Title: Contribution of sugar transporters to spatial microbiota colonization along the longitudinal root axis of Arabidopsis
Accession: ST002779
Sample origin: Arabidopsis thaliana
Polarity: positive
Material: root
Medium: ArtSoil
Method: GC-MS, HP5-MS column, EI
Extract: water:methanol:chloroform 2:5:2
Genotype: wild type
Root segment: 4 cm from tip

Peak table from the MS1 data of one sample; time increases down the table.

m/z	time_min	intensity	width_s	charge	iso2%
342.229	23.35	4.4e3	2	-	-
226.165	23.35	4.0e3	2	-	-
122.104	23.35	3.8e3	2	-	-
80.055	23.35	3.7e3	2	-	-
273.250	23.35	3.7e3	2	1	-
186.133	23.35	3.6e3	2	-	-
330.226	23.35	3.5e3	2	-	-
386.290	23.35	3.5e3	2	1	-
110.104	23.35	3.4e3	2	-	-
156.088	23.35	3.3e3	2	-	-
182.106	23.35	2.8e3	2	-	-
371.268	23.35	2.8e3	3	-	-
141.067	23.35	2.7e3	2	-	-
111.113	23.35	2.6e3	2	-	-
202.162	23.35	2.4e3	2	-	-
170.102	23.35	2.4e3	2	-	-
85.098	23.35	2.4e3	2	-	-
65.037	23.35	2.4e3	3	-	-
151.144	23.35	2.3e3	2	-	-
177.157	23.35	2.3e3	2	-	-
357.251	23.35	2.3e3	2	-	-
197.126	23.36	6.3e3	2	-	-
366.316	23.36	3.4e3	3	1	-
269.034	23.36	2.6e3	8	-	-
183.113	23.36	4.3e3	2	-	-
291.206	23.36	2.5e3	2	-	-
127.019	23.36	2.3e3	2	-	-
195.111	23.36	2.3e3	2	-	-
254.011	23.37	5.4e3	250	-	-
195.048	23.37	2.4e3	2	-	-
118.996	23.38	3.1e3	13	-	-
197.074	23.39	2.7e3	2	-	-
195.051	23.39	2.4e3	7	-	-
217.087	23.40	5.1e3	7	-	-
328.024	23.40	3.3e3	3	-	-
403.032	23.42	3.0e3	11	1	-
192.991	23.43	4.3e3	15	-	-
328.026	23.47	2.9e3	4	-	-
328.019	23.49	3.0e3	1	-	-
406.073	23.49	2.7e3	50	-	-
225.037	23.50	3.2e3	8	-	-
346.078	23.52	3.4e3	116	-	-
393.150	23.52	1.5e4	2	1	16
217.087	23.52	1.0e4	4	-	-
361.159	23.52	6.5e3	2	-	-
321.113	23.52	6.4e3	2	1	12
191.083	23.52	2.9e3	6	-	-
362.160	23.52	2.8e3	3	-	-
450.198	23.53	1.1e4	2	1	22
232.084	23.53	3.6e3	2	-	-
156.003	23.53	3.1e3	42	-	-
169.064	23.53	2.8e3	2	-	-
218.095	23.53	2.7e3	5	-	-
243.115	23.53	2.6e3	3	-	-
129.032	23.53	2.3e3	3	-	-
192.991	23.53	3.9e3	3	-	-
129.066	23.53	2.9e3	2	-	-
218.089	23.53	2.8e3	2	-	-
232.087	23.53	2.8e3	2	-	-
328.013	23.54	3.3e3	3	-	-
343.022	23.54	4.6e3	6	-	-
295.095	23.55	5.0e3	3	1	-
505.093	23.55	2.9e3	3	1	17
315.023	23.55	2.3e3	7	-	-
221.079	23.55	1.7e4	3	1	17
503.095	23.55	7.7e3	3	-	-
504.096	23.55	4.7e3	3	-	-
207.155	23.55	3.2e3	35	-	-
400.983	23.55	3.2e3	4	-	-
403.030	23.55	2.8e3	8	-	-
415.028	23.56	4.5e3	27	1	-
369.110	23.56	2.8e3	3	-	-
269.032	23.56	2.8e3	2	-	-
269.028	23.58	2.5e3	1	-	-
118.995	23.59	3.0e3	7	-	-
225.035	23.60	3.4e3	2	1	-
269.032	23.60	2.3e3	2	-	-
255.011	23.61	3.6e3	18	-	-
197.074	23.61	2.9e3	2	-	-
225.037	23.65	3.2e3	38	-	-
328.019	23.67	3.2e3	5	-	-
403.033	23.67	2.5e3	5	-	-
343.027	23.68	3.3e3	6	-	-
269.033	23.70	2.7e3	6	-	-
328.025	23.72	3.3e3	14	-	-
343.022	23.73	3.7e3	2	-	-
482.381	23.73	8.1e3	2	1	-
174.134	23.74	8.1e3	2	-	-
303.295	23.74	6.7e3	2	1	-
61.009	23.74	4.6e3	3	-	-
484.395	23.74	3.6e3	3	-	-
142.074	23.74	3.5e3	2	-	-
219.204	23.74	2.9e3	2	-	-
403.030	23.74	2.8e3	4	-	-
195.049	23.74	2.5e3	5	-	-
203.174	23.74	1.5e4	2	1	-
157.096	23.74	1.4e4	2	-	-
175.143	23.74	1.4e4	2	1	-
146.103	23.74	1.4e4	2	-	-
155.084	23.74	1.3e4	2	-	-
